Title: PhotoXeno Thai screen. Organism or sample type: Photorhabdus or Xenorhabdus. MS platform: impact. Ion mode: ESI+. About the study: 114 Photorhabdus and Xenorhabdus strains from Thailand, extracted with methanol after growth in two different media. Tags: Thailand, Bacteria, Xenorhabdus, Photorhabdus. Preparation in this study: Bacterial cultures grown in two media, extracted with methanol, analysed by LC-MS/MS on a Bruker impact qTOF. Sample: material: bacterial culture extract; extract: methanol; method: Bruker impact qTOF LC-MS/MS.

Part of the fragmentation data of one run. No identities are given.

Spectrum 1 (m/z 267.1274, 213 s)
strong (>30%): 107.048 134.027
medium (5-30%): 95.060 97.966 98.057 100.075 101.058 110.070 112.037 112.084 115.053 116.069 120.080 126.103 128.107 129.070 132.101 134.062 135.030 138.065 155.061 187.066 188.152 191.086 196.094 196.116 221.074 238.129

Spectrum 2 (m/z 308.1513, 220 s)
strong (>30%): 104.052 133.031 150.058
medium (5-30%): 98.059 102.053 103.052 112.085 120.079 128.069 129.103 132.079 135.027 136.973 138.063 143.073 151.086 158.097 214.084 253.166 263.088
weak (<5%): 100.019 105.000 105.071 113.071 115.086 134.031 154.095 190.031

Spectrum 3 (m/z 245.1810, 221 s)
strong (>30%): 128.106
medium (5-30%): 98.059 100.073 103.053 120.079 129.109 131.058 132.100 154.072 156.102
weak (<5%): 95.046 96.080 99.090 102.055 110.023 110.069 118.086 122.058 122.096 124.048 135.091 140.088 141.099 142.055 151.125 155.059 155.078 171.096

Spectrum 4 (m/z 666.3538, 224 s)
strong (>30%): 199.144 227.139 298.176 657.849 658.351 658.852
medium (5-30%): 101.070 106.064 112.086 128.106 129.100 133.060 135.091 200.103 228.142 299.178 315.205 426.237 542.291 542.788 544.785 577.824 591.825 635.853 636.355 649.340 658.459 659.350

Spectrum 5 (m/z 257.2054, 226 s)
strong (>30%): 114.091 142.086
medium (5-30%): 112.086 115.089 126.102 129.102 130.065 132.043 134.955 157.076 158.060 159.091 169.132 175.086 185.164 188.150 188.175 213.159 239.187 244.166
weak (<5%): 120.081 133.032 143.089 171.147 178.948 203.082 221.093 225.171

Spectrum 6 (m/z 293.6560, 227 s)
strong (>30%): 104.052 120.080 133.031 134.026 162.095 213.160 257.209
medium (5-30%): 107.049 114.089 126.103 128.105 130.065 135.028 138.065 140.107 142.085 150.059 160.078 165.090 182.117 201.055 212.151 230.140 236.127 257.711 258.132 264.162 276.145

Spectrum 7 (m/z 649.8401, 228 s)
strong (>30%): 640.839 641.334 641.834 649.846
medium (5-30%): 101.071 133.061 199.143 227.139 298.176 528.267 618.843 619.337 619.839 620.340 642.334 642.835
weak (<5%): 200.102 270.178 315.201 426.233 489.761 490.257 519.756 528.766 575.304 575.805 632.324 632.821

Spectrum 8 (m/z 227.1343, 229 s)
strong (>30%): 97.991 128.069 130.065 143.072 144.079 158.097
medium (5-30%): 95.060 97.072 103.003 103.053 106.028 107.049 114.090 115.053 119.086 120.067 121.026 122.095 125.069 129.068 132.082 134.096 167.074 168.081 181.087 184.095 211.123 224.197

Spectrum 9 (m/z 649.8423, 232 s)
strong (>30%): 640.839 641.338 641.838
medium (5-30%): 133.061 199.144 227.139 296.136 298.176 618.844 619.341 619.842 632.327 632.824 642.338 649.850
weak (<5%): 101.070 200.102 228.141 490.255 525.279 525.778 527.775 528.272 574.814 575.313 620.341 633.324 642.838

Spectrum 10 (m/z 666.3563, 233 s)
strong (>30%): 657.848 658.351 658.852
medium (5-30%): 199.144 227.139 298.177 545.285 591.825 635.853 636.355 659.354 661.312 666.362
weak (<5%): 101.070 133.084 200.101 228.142 315.203 465.942 478.758 536.772 592.324 632.334 636.857 649.336 650.327 659.822 660.317

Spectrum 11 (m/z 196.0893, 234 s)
strong (>30%): 98.059 107.010 107.048 135.044 154.071 173.059
medium (5-30%): 105.003 110.095 116.976 118.039 120.078 121.076 123.053 124.058 124.966 128.060 129.071 130.052 130.064 132.044 142.137 164.070 164.098 165.108 169.132 176.104 183.080 193.134

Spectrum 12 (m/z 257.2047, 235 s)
strong (>30%): 114.090
medium (5-30%): 115.093 130.065 132.044 142.085 188.176
weak (<5%): 104.050 112.086 126.101 134.956 146.059 157.076 158.060 185.165 194.137 213.160

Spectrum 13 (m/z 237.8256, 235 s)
strong (>30%): 151.038
medium (5-30%): 106.064 107.060 108.019 118.063 119.059 133.074 134.096 148.111 152.041 175.123 221.128
weak (<5%): 95.060 108.042 115.054 120.080 121.075 128.048 129.069 130.064 131.058 132.079 133.030 136.014 147.091 153.102 169.077 176.124

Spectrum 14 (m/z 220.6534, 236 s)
strong (>30%): 97.989 103.053 107.048 116.105 123.053 131.048 134.956 151.039 191.086 192.091
medium (5-30%): 95.059 104.049 111.090 115.054 118.017 118.924 120.080 130.065 131.075 132.043 133.075 134.097 142.072 146.060 162.089 164.107 168.069 170.050

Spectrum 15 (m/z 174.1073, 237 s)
strong (>30%): 115.053 128.061 128.106 129.068 132.101
medium (5-30%): 95.086 97.995 98.058 101.001 102.045 103.056 104.053 105.042 105.069 106.999 108.992 110.098 116.005 117.069 132.046 133.064 133.104 134.957 154.079 155.063 159.069 159.094 170.093

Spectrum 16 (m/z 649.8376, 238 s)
strong (>30%): 641.331 641.833 649.844
medium (5-30%): 133.060 199.144 227.139 298.176 528.265 575.305 619.336 619.838 642.335 642.836
weak (<5%): 101.070 200.102 228.143 232.129 426.234 490.250 506.271 519.754 525.771 528.768 575.805 610.824 620.341 632.819 633.322

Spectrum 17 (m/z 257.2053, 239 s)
strong (>30%): 114.090 142.085
medium (5-30%): 112.086 114.054 126.102 128.107 130.065 132.044 132.101 134.956 135.091 154.096 157.075 157.108 158.060 159.090 171.149 175.086 185.163 188.150 188.174 189.137 213.160 221.159
weak (<5%): 113.071 143.129 165.137 198.222

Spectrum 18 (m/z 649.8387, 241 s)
strong (>30%): 641.333 641.833 649.845
medium (5-30%): 199.145 227.139 298.176 619.336 619.837 640.838 642.333 642.834
weak (<5%): 101.070 133.061 228.143 374.130 426.232 490.251 506.219 528.270 528.767 550.256 562.298 575.300 576.313 620.338 632.327 632.822 633.323

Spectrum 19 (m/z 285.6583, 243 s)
strong (>30%): 96.042 100.037 103.053 104.051 107.049 110.070 112.086 120.079 131.049 153.138 174.088 182.119 192.092 193.095 194.102 203.083 209.127 211.145 220.086 221.092 269.129
medium (5-30%): 97.991 126.101 129.069 147.112 170.061 173.069 212.145

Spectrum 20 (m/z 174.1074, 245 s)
strong (>30%): 115.053 128.062 129.069 132.101
medium (5-30%): 103.054 107.002 117.069 118.073 121.077 127.051 128.105 130.069 133.065 133.104 134.067 155.063
weak (<5%): 101.003 105.069 110.067 116.004 116.058 123.096 124.095 134.955 135.091 139.031 144.055 164.136

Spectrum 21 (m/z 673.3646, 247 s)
strong (>30%): 664.858 665.359
medium (5-30%): 133.061 200.103 227.138 241.156 298.176 312.192 352.152 549.297 642.862 643.363 656.343 665.861 666.362 673.369
weak (<5%): 101.070 371.185 509.264 514.279 544.783 549.797 598.833 599.836 643.869 656.848 664.943 665.010

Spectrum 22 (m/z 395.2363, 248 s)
strong (>30%): 393.210
medium (5-30%): 395.241
weak (<5%): 120.079 174.111 224.128 236.141 286.207 310.184 386.235

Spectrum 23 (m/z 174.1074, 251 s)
strong (>30%): 132.101
medium (5-30%): 103.050 115.054 117.067 128.062 128.106 129.069 133.105 155.058
weak (<5%): 102.046 105.068 106.998 107.051 109.982 110.063 111.076 116.059 123.091 132.123 133.063 139.059 141.070 157.065 172.118

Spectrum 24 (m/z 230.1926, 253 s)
strong (>30%): 97.075 97.990 100.038 101.022 103.053 114.100 117.069 120.043 120.079 123.991 125.073 132.101 133.075 142.097 147.062 150.054 173.042 173.060 181.095 185.070 187.086 202.076
medium (5-30%): 102.985 105.067 107.047 138.054 171.148 180.008

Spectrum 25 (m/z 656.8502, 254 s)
strong (>30%): 648.340 648.841 656.854
medium (5-30%): 133.060 227.138 241.155 298.177 312.192 582.311 617.835 626.345 626.846 639.828 640.327 647.848 649.341 649.842
weak (<5%): 101.070 199.145 200.103 213.159 497.260 497.759 528.268 528.764 532.779 627.348 650.346

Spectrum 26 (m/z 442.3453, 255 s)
strong (>30%): 164.107 212.128 230.138 357.181 405.203
medium (5-30%): 96.044 104.052 114.091 120.080 126.053 128.107 129.102 130.065 142.086 173.092 194.115 196.133 198.094 231.143 234.112 244.098 246.117 292.119 358.184 387.192 406.204 423.211 442.348

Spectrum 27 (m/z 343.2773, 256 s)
strong (>30%): 95.059 104.053 105.069 108.043 110.058 112.086 114.092 116.071 120.078 126.053 126.102 129.068 131.126 133.031 134.956 138.065 150.056 152.080 157.073 166.093 169.131 173.040 181.096 188.070 208.107 209.089 227.175 252.134

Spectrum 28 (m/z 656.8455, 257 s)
strong (>30%): 648.341 648.841 656.852
medium (5-30%): 133.061 213.161 227.139 241.155 312.191 582.312 626.345 626.848 627.348 639.828 647.845 649.342 649.842
weak (<5%): 200.102 313.194 329.216 440.250 497.263 497.758 519.752 528.265 617.838 640.329 650.341 652.328

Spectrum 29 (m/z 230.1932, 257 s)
strong (>30%): 100.038 101.021 106.064 125.070 129.067 173.042
medium (5-30%): 96.077 98.096 98.975 100.931 103.053 104.053 107.048 111.052 112.085 114.101 115.054 117.069 118.064 120.080 124.074 128.121 145.940 153.070 156.118 176.984 187.055 203.036

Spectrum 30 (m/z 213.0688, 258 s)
strong (>30%): 164.071 210.023 211.144 213.072
medium (5-30%): 98.059 114.090 119.093 120.079 122.095 124.991 131.048 133.060 137.048 138.068 138.128 143.085 150.078 152.070 154.069 155.072 165.026 167.062 183.149 194.081
weak (<5%): 116.004 139.001 155.154 168.102

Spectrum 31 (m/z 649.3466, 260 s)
strong (>30%): 126.054 129.101 150.059 211.144 226.156 227.139 341.219
medium (5-30%): 101.070 104.052 133.029 136.073 137.080 146.062 160.076 174.057 183.150 259.090 268.173 279.134 294.181 325.714 342.222 414.200 475.199 475.700 537.336 640.845 641.333

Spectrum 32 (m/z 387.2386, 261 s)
strong (>30%): 286.206 387.243
medium (5-30%): 175.086 204.065 221.092 286.707
weak (<5%): 97.075 112.086 115.086 126.102 136.974 176.091 214.988 221.158 230.165 239.186 251.103 256.214 263.204 277.693 284.208 287.209 301.234 355.729 357.721 370.217 378.731 379.234

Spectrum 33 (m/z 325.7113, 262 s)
strong (>30%): 104.052 129.102 146.063 150.058 169.134 226.155 269.174
medium (5-30%): 98.059 116.070 120.080 130.105 133.031 174.059 197.128 227.158 244.166 249.132
weak (<5%): 102.054 111.090 134.979 151.062 170.137 176.071 183.149 203.085 211.146 270.179 325.715

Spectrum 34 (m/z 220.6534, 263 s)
strong (>30%): 103.052 107.048 108.067 120.080 126.100 128.046 130.065 131.048 134.955 144.080 176.073 177.138 191.086 192.091
medium (5-30%): 105.032 109.074 112.087 115.054 132.042 133.076 137.119 141.071 146.060 148.076 158.060 165.062 189.070 193.092

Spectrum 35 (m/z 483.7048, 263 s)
strong (>30%): 150.058 372.240 475.196 475.699
medium (5-30%): 120.081 136.074 152.056 158.061 160.077 166.053 166.088 173.091 183.148 203.084 211.143 261.121 269.172 272.160 310.211 325.069 325.717 372.737 395.242 444.211 466.683 476.193 477.255 480.235

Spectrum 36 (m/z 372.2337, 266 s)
strong (>30%): 279.198 372.238
medium (5-30%): 159.092 188.071 279.700
weak (<5%): 104.052 112.086 115.086 126.102 146.060 160.095 189.074 205.097 215.085 221.158 230.165 239.187 253.167 256.212 280.200 283.226 284.209 301.235 341.217 342.715 343.218 355.211 363.726

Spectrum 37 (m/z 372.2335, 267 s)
strong (>30%): 279.198 372.238
medium (5-30%): 188.070 279.699
weak (<5%): 104.052 112.086 115.086 126.102 130.064 140.081 159.092 205.097 215.085 221.158 223.157 230.165 239.186 253.166 256.196 256.213 270.193 280.201 284.208 301.235 341.217 342.714 355.210 363.726

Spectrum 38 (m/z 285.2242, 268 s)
strong (>30%): 100.111 120.080
medium (5-30%): 114.091 128.107 142.087 156.102 162.091 166.086 185.164 213.164 220.089 221.092 227.179 230.198 244.213
weak (<5%): 100.075 101.116 115.086 121.084 138.064 167.089 192.093 193.096 199.180 208.096 211.143 236.117 238.144

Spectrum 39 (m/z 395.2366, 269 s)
strong (>30%): 258.110 395.241
medium (5-30%): 104.053 120.080 126.102 129.069 129.102 134.027 136.062 142.079 143.085 148.061 166.087 173.042 202.099 207.085 237.110 250.099 256.196 262.146 266.087 285.714 286.209 291.715 296.135 372.235 385.226 392.235

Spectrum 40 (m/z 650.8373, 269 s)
strong (>30%): 227.139 298.176 642.330 642.827 643.329
medium (5-30%): 133.059 155.082 170.080 199.147 200.103 228.140 299.179 346.160 372.238 372.743 426.240 483.887 491.750 620.335 620.830 620.868 621.334 633.816 634.303 643.832 647.305 647.845 650.843

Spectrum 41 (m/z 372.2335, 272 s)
strong (>30%): 372.238
medium (5-30%): 159.092 188.071 279.198 279.699
weak (<5%): 104.052 112.086 115.086 126.102 146.060 173.042 189.073 205.097 214.149 223.157 225.171 239.151 242.197 256.195 269.208 270.193 280.200 287.219 342.714 355.212 363.724 364.228 366.661

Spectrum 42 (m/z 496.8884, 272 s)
strong (>30%): 496.893
weak (<5%): 133.086 155.070 177.113 362.680 372.239 379.246 385.228 411.188 472.899 473.234 481.888 482.226 482.551 487.561 487.897 490.893 491.223 494.295

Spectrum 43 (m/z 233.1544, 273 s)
strong (>30%): 120.080 173.042
medium (5-30%): 100.111 104.052 105.068 112.085 115.054 115.083 126.102 130.065 131.050 132.102 146.059 151.039 154.096 159.090 170.060 174.045 177.068 187.086 188.069 189.089 212.107 214.153 217.089 220.091 230.079 231.169

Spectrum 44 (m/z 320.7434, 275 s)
strong (>30%): 114.091 142.087 188.071 205.096
medium (5-30%): 112.086 115.088 126.101 129.068 130.065 146.060 157.133 159.092 162.973 185.130 185.165 188.150 202.167 213.163 221.162 230.198 237.832 238.166 286.208 298.212 314.714 315.251 316.254 318.183

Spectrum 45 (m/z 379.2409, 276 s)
strong (>30%): 286.206 379.246
medium (5-30%): 159.092 188.071 286.707
weak (<5%): 112.086 115.086 126.102 130.065 140.081 189.074 205.097 221.158 225.170 230.165 239.187 253.166 256.213 263.203 277.694 283.224 284.208 287.209 288.203 301.235 349.722 362.220 370.733

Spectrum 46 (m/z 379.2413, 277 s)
strong (>30%): 286.206 379.246
medium (5-30%): 159.092 188.071 286.707
weak (<5%): 112.086 115.086 126.102 130.064 140.081 189.074 205.097 221.158 225.170 230.165 239.187 253.166 256.213 263.203 277.693 283.224 284.208 287.209 288.203 301.235 349.721 362.220 370.732

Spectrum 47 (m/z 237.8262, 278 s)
strong (>30%): 112.086 132.080 159.092 188.070
medium (5-30%): 95.060 97.075 114.102 115.053 115.085 118.065 126.103 130.064 141.112 142.065 144.081 146.060 154.097 157.109 158.083 160.095 170.060 174.135 183.151 188.151 189.091 217.087 221.159 225.170

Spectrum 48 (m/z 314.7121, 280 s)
strong (>30%): 114.090 142.085 188.070 237.831 314.717
medium (5-30%): 112.086 126.102 130.065 144.080 146.060 159.092 170.059 188.152 188.175 189.073 205.097 213.161 221.160 225.172 238.164 239.187 253.166 256.214 263.204 277.202 285.714 286.208 301.235

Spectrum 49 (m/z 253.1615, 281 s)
strong (>30%): 112.086 126.102 130.064 146.060 159.092 170.060 188.071 188.151 237.831
medium (5-30%): 97.075 114.102 115.086 118.064 130.097 131.069 132.080 140.081 142.065 144.080 154.097 160.095 189.074 205.097 221.160 222.160 225.170 238.165 239.187

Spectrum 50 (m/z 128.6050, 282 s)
strong (>30%): 103.053
medium (5-30%): 95.049 101.914 102.002 102.047 104.056 105.046 126.108 127.056

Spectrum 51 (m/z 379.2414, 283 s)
strong (>30%): 379.246
medium (5-30%): 188.071 286.206 286.707
weak (<5%): 112.086 115.086 126.102 130.064 140.081 159.092 189.074 205.097 221.158 225.170 230.165 239.186 253.166 256.213 263.203 277.693 283.224 284.208 287.209 288.203 301.235 349.721 362.219 370.733
